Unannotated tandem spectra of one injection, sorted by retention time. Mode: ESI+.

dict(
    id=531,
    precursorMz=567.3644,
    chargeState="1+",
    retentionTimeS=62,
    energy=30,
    peak_list={
    52.0176: 37,
    84.0817: 37,
    87.9038: 38,
    152.0312: 48,
    212.0491: 39,
    400.2073: 46,
    567.3629: 100
}
)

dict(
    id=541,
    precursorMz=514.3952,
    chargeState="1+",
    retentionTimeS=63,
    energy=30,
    peak_list={
    58.6844: 73,
    92.1060: 90,
    105.3947: 80,
    111.7427: 87,
    111.8392: 81,
    121.9890: 80,
    244.4730: 88,
    300.8183: 100
}
)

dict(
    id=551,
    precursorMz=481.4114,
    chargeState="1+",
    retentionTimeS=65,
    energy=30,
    peak_list={
    59.0612: 100,
    92.1039: 23,
    111.0355: 19,
    114.9479: 13,
    159.1668: 15,
    166.8281: 16,
    223.2084: 15,
    241.0949: 14,
    263.2569: 17
}
)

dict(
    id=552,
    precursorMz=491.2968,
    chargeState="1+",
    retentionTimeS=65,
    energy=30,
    peak_list={
    59.0613: 100,
    92.1028: 24,
    262.8376: 19,
    270.0329: 19
}
)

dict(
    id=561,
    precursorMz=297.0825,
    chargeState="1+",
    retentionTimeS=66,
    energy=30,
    peak_list={
    53.9012: 19,
    59.0612: 100,
    92.1022: 33,
    139.0073: 19,
    153.8860: 24,
    238.0788: 21,
    239.1061: 33,
    239.9015: 22,
    256.2652: 23,
    274.9531: 21,
    281.0502: 29,
    283.0310: 80
}
)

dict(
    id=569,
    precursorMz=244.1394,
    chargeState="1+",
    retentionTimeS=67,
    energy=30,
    peak_list={
    53.0170: 4,
    92.1027: 9,
    101.0086: 23,
    103.1034: 4,
    119.0191: 84,
    124.0248: 5,
    137.0296: 23,
    142.0349: 60,
    160.0455: 21,
    161.0293: 5,
    161.0659: 100,
    179.0764: 52,
    184.0822: 10
}
)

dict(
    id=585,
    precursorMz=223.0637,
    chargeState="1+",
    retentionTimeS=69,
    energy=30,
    peak_list={
    51.0578: 19,
    81.0707: 27,
    82.0317: 22,
    92.1039: 100,
    98.9760: 29,
    149.0234: 69,
    159.0509: 32,
    213.9611: 24
}
)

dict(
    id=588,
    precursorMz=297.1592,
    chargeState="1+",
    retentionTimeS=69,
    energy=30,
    peak_list={
    59.0612: 100,
    79.9777: 15,
    92.1023: 20,
    96.9295: 15,
    109.1009: 18,
    225.9389: 16,
    239.1064: 28
}
)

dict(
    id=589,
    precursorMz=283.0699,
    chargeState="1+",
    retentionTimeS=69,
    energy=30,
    peak_list={
    54.9044: 14,
    104.9929: 21,
    223.0631: 37,
    225.0425: 81,
    283.0705: 100
}
)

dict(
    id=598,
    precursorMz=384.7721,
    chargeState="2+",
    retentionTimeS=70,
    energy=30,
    peak_list={
    54.6031: 22,
    55.5363: 24,
    89.4479: 25,
    92.1005: 31,
    92.1053: 45,
    97.0992: 25,
    102.0919: 100,
    113.2454: 25,
    118.1845: 22,
    123.1172: 27,
    136.6470: 26,
    179.1154: 24,
    384.7710: 97,
    585.3666: 35
}
)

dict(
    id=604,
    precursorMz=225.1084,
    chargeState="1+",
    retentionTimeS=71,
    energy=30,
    peak_list={
    95.0862: 4,
    100.1126: 3,
    101.0088: 23,
    119.0191: 59,
    124.0247: 14,
    137.0296: 19,
    142.0350: 100,
    143.0553: 3,
    160.0455: 26,
    161.0659: 39,
    165.0505: 3,
    179.0762: 23,
    184.0825: 3,
    187.9655: 3
}
)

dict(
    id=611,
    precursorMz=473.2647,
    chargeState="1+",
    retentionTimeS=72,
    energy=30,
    peak_list={
    56.1987: 14,
    59.0612: 100,
    60.4187: 13,
    66.4208: 17,
    99.3549: 17,
    101.2733: 16,
    282.1282: 19,
    282.8523: 21
}
)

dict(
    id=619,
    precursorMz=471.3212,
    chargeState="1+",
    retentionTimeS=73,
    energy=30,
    peak_list={
    59.0613: 100,
    92.1032: 20,
    203.0868: 10,
    240.2678: 11,
    338.7088: 10,
    376.1898: 12,
    429.0620: 12
}
)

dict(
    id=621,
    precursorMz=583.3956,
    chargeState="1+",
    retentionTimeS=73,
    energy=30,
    peak_list={
    51.9103: 25,
    92.1028: 100,
    100.0493: 31,
    397.9782: 35,
    583.3950: 85
}
)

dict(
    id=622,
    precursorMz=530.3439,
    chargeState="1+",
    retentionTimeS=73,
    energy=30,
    peak_list={
    60.3135: 10,
    60.3937: 9,
    60.8726: 8,
    75.6630: 10,
    100.7825: 12,
    170.1539: 100,
    282.8531: 14,
    451.3159: 12
}
)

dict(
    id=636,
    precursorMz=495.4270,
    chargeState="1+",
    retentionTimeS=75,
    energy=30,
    peak_list={
    57.9120: 2,
    59.0612: 100,
    92.1055: 4,
    177.2116: 2,
    490.0734: 2
}
)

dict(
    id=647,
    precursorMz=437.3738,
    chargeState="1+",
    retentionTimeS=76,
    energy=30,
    peak_list={
    92.1045: 91,
    99.1182: 59,
    109.0237: 48,
    209.1182: 94,
    210.1213: 100,
    278.3131: 65,
    338.0831: 68,
    356.3653: 64
}
)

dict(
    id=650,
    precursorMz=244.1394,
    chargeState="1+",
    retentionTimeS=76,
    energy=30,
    peak_list={
    92.1047: 5,
    101.0088: 35,
    101.9505: 3,
    119.0191: 100,
    124.0247: 8,
    137.0295: 22,
    142.0348: 62,
    143.0550: 7,
    160.0453: 14,
    161.0302: 3,
    161.0658: 87,
    179.0401: 4,
    179.0762: 41,
    184.0823: 6
}
)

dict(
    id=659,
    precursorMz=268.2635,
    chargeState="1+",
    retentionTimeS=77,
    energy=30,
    peak_list={
    57.0706: 2,
    59.0611: 1,
    71.0859: 2,
    85.1019: 2,
    92.1028: 2,
    98.9846: 4,
    136.0617: 4,
    211.2056: 2,
    226.0227: 1,
    245.1372: 1,
    268.2632: 100
}
)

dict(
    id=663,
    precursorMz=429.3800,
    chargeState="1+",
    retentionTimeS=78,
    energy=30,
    peak_list={
    59.0613: 8,
    92.1017: 8,
    226.7938: 4,
    229.1083: 4,
    242.8655: 5,
    268.2632: 100
}
)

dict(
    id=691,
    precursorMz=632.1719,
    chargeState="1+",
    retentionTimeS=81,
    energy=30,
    peak_list={
    92.1034: 97,
    159.9736: 33,
    177.1523: 33,
    222.0103: 28,
    632.1691: 100
}
)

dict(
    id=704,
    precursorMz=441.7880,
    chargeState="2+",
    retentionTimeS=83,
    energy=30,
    peak_list={
    62.0609: 7,
    81.0707: 11,
    102.0917: 100,
    123.1171: 37,
    193.1389: 7,
    202.1071: 25,
    216.1232: 23,
    234.1774: 11,
    284.1844: 10,
    285.1821: 8,
    334.7271: 63,
    441.7883: 35,
    485.2847: 20,
    699.4005: 8
}
)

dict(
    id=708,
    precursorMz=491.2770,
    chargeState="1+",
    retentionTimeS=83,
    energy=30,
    peak_list={
    59.0612: 57,
    81.0702: 50,
    91.0776: 37,
    155.0099: 100,
    245.2251: 44,
    251.1541: 37,
    337.2752: 84,
    374.7966: 43,
    431.4212: 44,
    465.4057: 42,
    484.9710: 36
}
)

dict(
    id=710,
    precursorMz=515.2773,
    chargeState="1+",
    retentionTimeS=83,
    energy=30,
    peak_list={
    59.0610: 100,
    156.9319: 83,
    248.1645: 96,
    363.4191: 87
}
)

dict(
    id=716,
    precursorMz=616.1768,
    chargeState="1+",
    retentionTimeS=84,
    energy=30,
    peak_list={
    92.1008: 44,
    92.1055: 55,
    110.9790: 31,
    557.1638: 60,
    585.7817: 34,
    616.1688: 100
}
)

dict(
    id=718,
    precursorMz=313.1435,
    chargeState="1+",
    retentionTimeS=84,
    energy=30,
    peak_list={
    86.0970: 15,
    91.0547: 100,
    149.0235: 35
}
)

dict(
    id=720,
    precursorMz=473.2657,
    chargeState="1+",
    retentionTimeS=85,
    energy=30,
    peak_list={
    55.0255: 17,
    59.0613: 100,
    92.1018: 22,
    104.8567: 20,
    152.0030: 20,
    311.2380: 22,
    350.2144: 21,
    403.9874: 22
}
)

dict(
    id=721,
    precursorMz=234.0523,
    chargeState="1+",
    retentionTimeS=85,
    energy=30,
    peak_list={
    51.9146: 14,
    59.0612: 22,
    133.0047: 30,
    133.9884: 60,
    151.0149: 32,
    157.0042: 30,
    174.0304: 39,
    175.0149: 52,
    175.9995: 21,
    192.0416: 100,
    194.0089: 43
}
)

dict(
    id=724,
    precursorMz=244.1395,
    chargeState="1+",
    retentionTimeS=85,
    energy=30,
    peak_list={
    101.0090: 23,
    119.0191: 100,
    124.0243: 10,
    137.0295: 24,
    142.0348: 51,
    146.8788: 3,
    160.0454: 15,
    160.9879: 4,
    161.0658: 81,
    179.0764: 45,
    184.0820: 4
}
)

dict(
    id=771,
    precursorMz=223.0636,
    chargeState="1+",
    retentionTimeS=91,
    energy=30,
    peak_list={
    62.9322: 25,
    92.1018: 71,
    98.9761: 35,
    116.9858: 38,
    149.0232: 100,
    209.0120: 38,
    209.0875: 33,
    223.0640: 73
}
)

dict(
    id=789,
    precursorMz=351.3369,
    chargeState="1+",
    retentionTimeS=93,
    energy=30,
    peak_list={
    59.6644: 5,
    60.4228: 5,
    82.4028: 5,
    92.1045: 8,
    110.9445: 5,
    121.5467: 6,
    351.3366: 100
}
)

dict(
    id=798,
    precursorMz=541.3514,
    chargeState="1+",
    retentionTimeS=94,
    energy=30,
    peak_list={
    51.3721: 55,
    59.0613: 100,
    59.6657: 61,
    69.8281: 63,
    105.0018: 81,
    148.3947: 75,
    255.9561: 81
}
)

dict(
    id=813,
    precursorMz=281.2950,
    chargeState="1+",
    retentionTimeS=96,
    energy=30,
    peak_list={
    281.2445: 1,
    281.2949: 100
}
)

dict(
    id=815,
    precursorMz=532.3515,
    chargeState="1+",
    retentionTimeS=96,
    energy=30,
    peak_list={
    89.0603: 100,
    92.1025: 53,
    119.9004: 23,
    133.0857: 50,
    194.0531: 26,
    510.2787: 30
}
)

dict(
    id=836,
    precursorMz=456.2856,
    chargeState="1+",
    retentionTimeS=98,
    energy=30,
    peak_list={
    51.0732: 4,
    53.0436: 3,
    59.0612: 100,
    74.0572: 3,
    92.1060: 7,
    113.0280: 3,
    149.0236: 11,
    179.0784: 4,
    407.1323: 3
}
)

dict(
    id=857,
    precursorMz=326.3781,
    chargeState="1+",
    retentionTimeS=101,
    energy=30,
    peak_list={
    186.2221: 3,
    326.3778: 100
}
)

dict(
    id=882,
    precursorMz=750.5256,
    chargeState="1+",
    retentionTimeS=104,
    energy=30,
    peak_list={
    84.0816: 28,
    92.1042: 17,
    102.0918: 100,
    166.1588: 30,
    184.0728: 37,
    202.1074: 29,
    285.1806: 38,
    385.2666: 28,
    446.7939: 17,
    467.3480: 20,
    516.5728: 18,
    668.4484: 100,
    728.3802: 17,
    750.5196: 23
}
)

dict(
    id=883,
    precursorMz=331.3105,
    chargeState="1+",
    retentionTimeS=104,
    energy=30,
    peak_list={
    70.2736: 3,
    78.4411: 3,
    92.1051: 3,
    105.5055: 3,
    144.2115: 3,
    268.2996: 3,
    331.3102: 100
}
)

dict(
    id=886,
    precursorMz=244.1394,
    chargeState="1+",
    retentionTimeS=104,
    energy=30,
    peak_list={
    59.9010: 4,
    65.9101: 4,
    66.9866: 4,
    101.0085: 28,
    119.0191: 100,
    124.0249: 8,
    137.0298: 26,
    142.0349: 57,
    146.0391: 5,
    160.0453: 14,
    161.0657: 89,
    179.0763: 45
}
)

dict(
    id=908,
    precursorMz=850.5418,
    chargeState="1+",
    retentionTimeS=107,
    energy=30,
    peak_list={
    81.0358: 56,
    84.0815: 67,
    95.0103: 51,
    123.1170: 57,
    169.8308: 54,
    202.1071: 66,
    253.8512: 58,
    282.8326: 65,
    285.1803: 100,
    503.3855: 54,
    580.2721: 53,
    768.4563: 66,
    796.7017: 66,
    850.5397: 94
}
)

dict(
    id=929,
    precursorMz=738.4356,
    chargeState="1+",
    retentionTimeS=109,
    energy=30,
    peak_list={
    51.9952: 48,
    92.1026: 100,
    150.8048: 72,
    183.0457: 73,
    210.0575: 92,
    264.0005: 65
}
)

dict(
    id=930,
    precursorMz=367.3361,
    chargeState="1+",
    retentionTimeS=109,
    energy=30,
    peak_list={
    69.0705: 51,
    81.0706: 73,
    107.8843: 33,
    145.1014: 68,
    159.1171: 44,
    327.7446: 37,
    367.3315: 100
}
)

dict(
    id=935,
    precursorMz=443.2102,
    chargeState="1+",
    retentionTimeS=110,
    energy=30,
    peak_list={
    59.0612: 20,
    67.0550: 27,
    92.1052: 12,
    226.9858: 14,
    239.0223: 13,
    255.0169: 58,
    273.0280: 45,
    295.0488: 12,
    307.0850: 16,
    323.0797: 100,
    339.0752: 12,
    341.0895: 29,
    357.0843: 21,
    443.2110: 12
}
)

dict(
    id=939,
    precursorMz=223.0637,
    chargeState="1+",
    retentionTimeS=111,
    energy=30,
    peak_list={
    55.0208: 27,
    92.1017: 52,
    106.9193: 30,
    107.0496: 39,
    149.0236: 100,
    223.0641: 52
}
)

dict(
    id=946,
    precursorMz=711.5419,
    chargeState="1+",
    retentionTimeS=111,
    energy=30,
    peak_list={
    53.9209: 10,
    59.0612: 100,
    92.1028: 39,
    180.0217: 12,
    192.2374: 13,
    205.1125: 16,
    227.8310: 13,
    259.1693: 29,
    276.1541: 13,
    377.3153: 21,
    480.6712: 15,
    534.2113: 15
}
)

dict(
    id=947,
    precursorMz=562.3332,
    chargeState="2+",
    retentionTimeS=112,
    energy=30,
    peak_list={
    79.0551: 3,
    86.0971: 6,
    92.1008: 3,
    92.1055: 3,
    104.1076: 5,
    139.1120: 13,
    162.0219: 7,
    179.0487: 12,
    184.0733: 100,
    185.0761: 3,
    233.0597: 4,
    285.1998: 3,
    308.0909: 5,
    524.3709: 8
}
)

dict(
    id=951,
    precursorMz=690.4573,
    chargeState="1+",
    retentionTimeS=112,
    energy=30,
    peak_list={
    85.0290: 13,
    92.1003: 7,
    92.1052: 8,
    101.8745: 7,
    159.8275: 7,
    184.0737: 9,
    203.1056: 10,
    219.1746: 7,
    221.1170: 17,
    259.1692: 100,
    267.1227: 13,
    293.8205: 6,
    395.2410: 9,
    543.2925: 13
}
)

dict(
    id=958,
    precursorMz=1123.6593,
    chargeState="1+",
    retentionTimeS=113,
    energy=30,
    peak_list={
    79.8717: 7,
    154.9026: 7,
    184.0732: 100,
    197.1611: 6,
    197.1788: 7,
    327.0342: 8,
    704.2624: 8,
    720.8951: 8,
    741.1839: 8,
    791.5514: 8
}
)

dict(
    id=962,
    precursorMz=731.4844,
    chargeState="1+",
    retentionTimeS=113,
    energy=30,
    peak_list={
    55.9752: 26,
    59.0612: 100,
    62.9916: 26,
    92.1034: 77,
    106.1457: 34,
    146.9433: 30,
    221.8157: 33,
    447.3763: 40,
    523.5316: 38,
    628.9357: 39
}
)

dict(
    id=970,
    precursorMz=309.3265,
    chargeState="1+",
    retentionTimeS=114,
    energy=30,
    peak_list={
    59.0499: 1,
    309.3261: 100
}
)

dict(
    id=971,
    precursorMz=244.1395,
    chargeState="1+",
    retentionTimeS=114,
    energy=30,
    peak_list={
    92.1039: 8,
    101.0088: 23,
    119.0191: 100,
    124.0244: 7,
    137.0295: 29,
    142.0350: 67,
    143.0557: 5,
    160.0456: 15,
    161.0656: 90,
    179.0763: 41,
    184.0824: 8
}
)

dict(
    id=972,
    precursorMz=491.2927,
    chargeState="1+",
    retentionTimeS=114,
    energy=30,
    peak_list={
    50.9840: 25,
    59.0612: 100,
    66.0624: 25,
    68.0659: 23,
    97.8805: 28,
    241.8982: 32,
    323.1045: 66,
    370.0873: 33,
    379.1657: 60,
    402.3575: 29,
    435.2240: 34
}
)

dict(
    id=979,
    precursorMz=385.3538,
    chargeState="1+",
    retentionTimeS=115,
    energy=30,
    peak_list={
    52.0981: 2,
    57.8466: 3,
    59.0613: 100,
    60.3294: 2,
    61.2759: 2,
    83.2047: 2,
    92.1025: 3,
    100.6413: 3,
    135.8130: 3,
    225.5292: 3,
    229.2894: 3
}
)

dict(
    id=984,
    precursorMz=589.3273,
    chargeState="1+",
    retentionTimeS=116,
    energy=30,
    peak_list={
    59.0612: 100,
    90.9138: 9,
    92.1052: 10,
    107.1440: 9,
    119.9497: 11,
    193.9343: 13,
    203.2425: 10,
    262.9184: 11,
    443.0392: 12,
    587.3621: 11
}
)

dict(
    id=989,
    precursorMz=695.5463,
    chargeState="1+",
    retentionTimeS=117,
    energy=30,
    peak_list={
    59.0613: 100,
    92.1013: 3,
    100.1124: 5,
    184.0732: 23,
    185.0771: 3,
    321.2530: 6,
    377.3139: 2,
    469.3052: 4,
    525.3677: 15,
    581.4311: 11,
    637.4937: 11
}
)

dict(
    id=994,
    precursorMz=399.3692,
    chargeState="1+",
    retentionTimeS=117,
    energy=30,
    peak_list={
    59.0613: 100,
    92.0997: 8,
    92.1052: 8,
    269.7086: 5,
    282.2794: 6,
    287.1992: 4,
    310.3096: 10,
    366.9853: 4
}
)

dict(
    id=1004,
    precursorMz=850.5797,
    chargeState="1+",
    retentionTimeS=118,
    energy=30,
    peak_list={
    61.8858: 4,
    86.0971: 6,
    92.0993: 9,
    92.1051: 11,
    98.1289: 4,
    152.1456: 4,
    184.0733: 100,
    371.1668: 5,
    442.3311: 5,
    444.6716: 5,
    477.9098: 5
}
)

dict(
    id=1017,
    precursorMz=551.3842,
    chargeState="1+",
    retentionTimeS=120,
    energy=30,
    peak_list={
    59.0613: 100,
    92.1003: 22,
    92.1054: 28,
    120.9779: 14,
    209.0035: 13
}
)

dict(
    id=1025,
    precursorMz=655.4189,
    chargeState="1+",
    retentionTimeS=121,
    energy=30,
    peak_list={
    59.0612: 4,
    92.1038: 10,
    103.9000: 3,
    173.9091: 3,
    175.0603: 4,
    203.1061: 11,
    259.1691: 100,
    411.9066: 3,
    528.5073: 3
}
)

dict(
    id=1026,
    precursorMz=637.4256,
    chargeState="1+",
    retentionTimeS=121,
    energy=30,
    peak_list={
    59.0612: 100,
    81.9913: 6,
    105.1381: 6,
    180.8332: 8,
    184.0731: 30,
    259.1700: 11,
    265.0205: 7,
    520.5674: 8
}
)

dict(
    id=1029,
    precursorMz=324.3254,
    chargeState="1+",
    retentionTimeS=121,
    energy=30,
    peak_list={
    51.0513: 32,
    92.1019: 40,
    150.9091: 40,
    227.1345: 38,
    324.3253: 100
}
)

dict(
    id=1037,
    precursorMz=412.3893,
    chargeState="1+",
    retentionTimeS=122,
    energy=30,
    peak_list={
    59.0612: 100,
    92.1023: 3
}
)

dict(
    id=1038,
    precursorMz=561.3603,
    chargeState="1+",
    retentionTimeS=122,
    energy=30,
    peak_list={
    59.0613: 50,
    62.0717: 26,
    71.0470: 25,
    87.8967: 27,
    92.1036: 100,
    96.9957: 33,
    111.0111: 39,
    147.0478: 53,
    163.0786: 60,
    179.1558: 31,
    192.9070: 33,
    219.1742: 67,
    494.0729: 32,
    505.3004: 65
}
)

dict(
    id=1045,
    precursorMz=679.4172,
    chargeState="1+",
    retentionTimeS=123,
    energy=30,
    peak_list={
    55.0375: 2,
    61.9659: 2,
    101.1205: 2,
    184.0741: 7,
    285.1051: 2,
    296.2565: 2,
    330.2534: 2,
    679.4173: 100
}
)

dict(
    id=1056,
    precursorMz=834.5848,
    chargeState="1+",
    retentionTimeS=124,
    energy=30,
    peak_list={
    83.0290: 2,
    86.0971: 8,
    92.1031: 4,
    124.9994: 5,
    184.0732: 100,
    314.9467: 2,
    388.3011: 2,
    544.6404: 2,
    784.0325: 2
}
)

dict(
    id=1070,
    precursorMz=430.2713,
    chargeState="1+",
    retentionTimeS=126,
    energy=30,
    peak_list={
    59.0612: 25,
    92.1010: 17,
    133.0046: 15,
    133.9884: 13,
    151.0151: 14,
    157.0045: 13,
    173.0334: 9,
    174.0311: 39,
    175.0151: 26,
    191.1061: 8,
    192.0416: 100,
    311.2938: 16,
    372.2174: 22,
    387.0983: 7
}
)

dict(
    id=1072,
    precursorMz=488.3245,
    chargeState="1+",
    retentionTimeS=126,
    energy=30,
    peak_list={
    59.0613: 25,
    66.9548: 8,
    92.1015: 16,
    108.9150: 8,
    111.1476: 8,
    157.0062: 8,
    174.0310: 30,
    175.0150: 12,
    192.0414: 100,
    225.7879: 9,
    430.2700: 19
}
)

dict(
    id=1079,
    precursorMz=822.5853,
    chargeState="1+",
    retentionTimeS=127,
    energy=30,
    peak_list={
    62.0905: 3,
    92.1018: 8,
    184.0733: 100,
    335.2760: 3,
    403.0024: 4,
    582.4684: 4,
    804.3893: 4
}
)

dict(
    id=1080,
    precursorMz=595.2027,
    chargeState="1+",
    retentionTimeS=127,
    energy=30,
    peak_list={
    59.0612: 100,
    67.0500: 13,
    92.1016: 32,
    444.2124: 18,
    472.8536: 16
}
)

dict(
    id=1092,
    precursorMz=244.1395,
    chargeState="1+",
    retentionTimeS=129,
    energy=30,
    peak_list={
    92.1000: 9,
    92.1059: 10,
    101.0088: 22,
    101.9501: 4,
    119.0192: 100,
    124.0246: 9,
    137.0294: 19,
    142.0349: 56,
    149.0782: 4,
    160.0454: 14,
    161.0658: 77,
    179.0763: 36,
    222.7827: 5,
    240.8811: 6
}
)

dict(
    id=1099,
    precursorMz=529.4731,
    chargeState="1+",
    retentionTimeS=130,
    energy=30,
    peak_list={
    57.0708: 15,
    59.0612: 4,
    92.1041: 3,
    137.0597: 18,
    175.1117: 10,
    281.2948: 100,
    529.4691: 3
}
)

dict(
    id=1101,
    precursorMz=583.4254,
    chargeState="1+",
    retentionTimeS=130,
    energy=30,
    peak_list={
    59.0612: 100,
    92.1030: 17,
    108.9620: 8,
    370.6538: 9,
    397.3451: 10
}
)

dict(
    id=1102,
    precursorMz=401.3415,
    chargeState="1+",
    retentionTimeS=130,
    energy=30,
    peak_list={
    59.0612: 67,
    81.0705: 26,
    83.9438: 22,
    95.0863: 22,
    115.0754: 27,
    191.1065: 33,
    247.2408: 33,
    371.4490: 22,
    383.3320: 37,
    401.3399: 100
}
)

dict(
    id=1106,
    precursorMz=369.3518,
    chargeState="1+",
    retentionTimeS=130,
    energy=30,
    peak_list={
    54.9006: 85,
    71.0867: 78,
    81.0706: 100,
    81.0844: 87,
    88.0838: 90,
    204.9958: 93
}
)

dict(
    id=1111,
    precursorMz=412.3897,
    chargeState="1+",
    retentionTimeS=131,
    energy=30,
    peak_list={
    59.0613: 100,
    84.9923: 9,
    92.1040: 9,
    95.9057: 8,
    97.8744: 9,
    127.9201: 9,
    136.9205: 9,
    333.8479: 12,
    401.0119: 11
}
)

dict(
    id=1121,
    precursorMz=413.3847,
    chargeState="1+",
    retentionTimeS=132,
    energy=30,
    peak_list={
    59.0613: 100,
    76.9660: 2,
    92.1018: 9,
    92.1245: 2,
    101.8779: 2,
    191.1045: 4,
    199.0634: 3
}
)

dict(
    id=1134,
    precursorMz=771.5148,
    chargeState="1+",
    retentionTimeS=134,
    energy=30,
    peak_list={
    59.0613: 100,
    115.1198: 7,
    295.1800: 8,
    527.2167: 9,
    638.2655: 8
}
)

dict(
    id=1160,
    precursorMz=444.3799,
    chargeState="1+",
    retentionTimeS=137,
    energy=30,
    peak_list={
    59.0389: 6,
    59.0612: 100,
    81.8995: 7,
    92.1015: 20,
    216.8697: 7,
    342.4065: 7
}
)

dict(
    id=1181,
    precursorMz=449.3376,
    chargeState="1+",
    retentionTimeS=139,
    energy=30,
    peak_list={
    59.0613: 100,
    204.1938: 9,
    304.1534: 8,
    358.1360: 10
}
)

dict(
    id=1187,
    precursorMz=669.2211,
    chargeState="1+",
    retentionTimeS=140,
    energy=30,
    peak_list={
    59.0613: 100,
    60.0511: 5,
    92.1026: 10,
    220.9775: 5,
    377.2393: 5,
    444.9946: 6,
    574.9133: 6,
    662.3726: 8
}
)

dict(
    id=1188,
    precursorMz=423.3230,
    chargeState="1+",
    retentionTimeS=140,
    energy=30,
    peak_list={
    59.0612: 75,
    188.9221: 34,
    400.0500: 28,
    410.3969: 30,
    423.3217: 100
}
)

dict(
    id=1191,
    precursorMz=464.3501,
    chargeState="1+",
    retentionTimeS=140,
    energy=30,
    peak_list={
    53.9235: 2,
    92.0997: 5,
    92.1054: 6,
    107.8560: 3,
    198.8681: 4,
    199.1423: 3,
    390.1610: 3,
    423.3230: 100,
    441.3340: 4
}
)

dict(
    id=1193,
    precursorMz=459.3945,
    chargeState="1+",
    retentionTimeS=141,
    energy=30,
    peak_list={
    51.0189: 2,
    59.0612: 100,
    68.0775: 3,
    90.9234: 3,
    92.1042: 7,
    169.0954: 3,
    287.8972: 3
}
)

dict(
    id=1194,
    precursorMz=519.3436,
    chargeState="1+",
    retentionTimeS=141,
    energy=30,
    peak_list={
    59.0612: 100,
    148.0274: 4,
    191.1398: 4,
    215.0104: 5,
    268.8933: 4,
    282.8547: 6,
    319.8490: 4,
    364.0565: 5,
    392.1567: 5,
    425.6657: 5
}
)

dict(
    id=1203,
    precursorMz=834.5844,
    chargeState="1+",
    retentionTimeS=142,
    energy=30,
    peak_list={
    74.9632: 3,
    86.0970: 8,
    92.0997: 8,
    92.1053: 11,
    153.1144: 4,
    184.0733: 100,
    437.8759: 4,
    637.6088: 4,
    641.9548: 4,
    700.6794: 4
}
)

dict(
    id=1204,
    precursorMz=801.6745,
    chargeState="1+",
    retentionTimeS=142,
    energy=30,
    peak_list={
    56.0226: 16,
    59.0552: 13,
    59.0611: 32,
    92.1045: 93,
    184.0731: 100,
    401.3412: 63,
    689.6024: 19
}
)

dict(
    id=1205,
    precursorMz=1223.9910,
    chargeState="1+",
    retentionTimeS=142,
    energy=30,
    peak_list={
    102.1328: 24,
    262.2213: 23,
    423.3271: 100,
    846.1074: 29,
    875.0629: 25,
    999.9877: 30,
    1030.1075: 29
}
)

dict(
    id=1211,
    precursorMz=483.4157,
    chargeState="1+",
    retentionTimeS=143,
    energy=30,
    peak_list={
    58.9793: 6,
    59.0613: 100,
    60.0063: 6,
    71.9163: 7,
    92.0996: 9,
    92.1049: 20,
    102.0460: 6,
    160.9247: 7,
    272.3290: 7,
    319.8578: 8
}
)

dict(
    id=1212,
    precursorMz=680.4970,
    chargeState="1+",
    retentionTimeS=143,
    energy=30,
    peak_list={
    59.0612: 23,
    184.0734: 100,
    310.7277: 16,
    514.8897: 17
}
)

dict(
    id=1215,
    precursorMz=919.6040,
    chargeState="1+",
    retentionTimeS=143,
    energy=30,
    peak_list={
    66.0379: 35,
    92.1017: 100,
    92.1069: 41,
    184.0726: 56,
    296.2993: 44,
    338.7968: 46,
    367.9815: 47,
    484.2324: 45,
    837.0614: 50,
    838.3774: 52,
    899.3893: 49
}
)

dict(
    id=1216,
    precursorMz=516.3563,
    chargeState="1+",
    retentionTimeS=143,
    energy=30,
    peak_list={
    52.9526: 14,
    59.0612: 39,
    118.1583: 16,
    174.0312: 34,
    192.0417: 100
}
)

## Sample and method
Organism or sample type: Homo sapiens
Acquired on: Thermo Q Exactive Orbitrap
Run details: method: lipidomics, positive mode; extract: MeOH:MeCN:H2O (5:3:2); material: cultured CD34+-derived reticulocytes
Project: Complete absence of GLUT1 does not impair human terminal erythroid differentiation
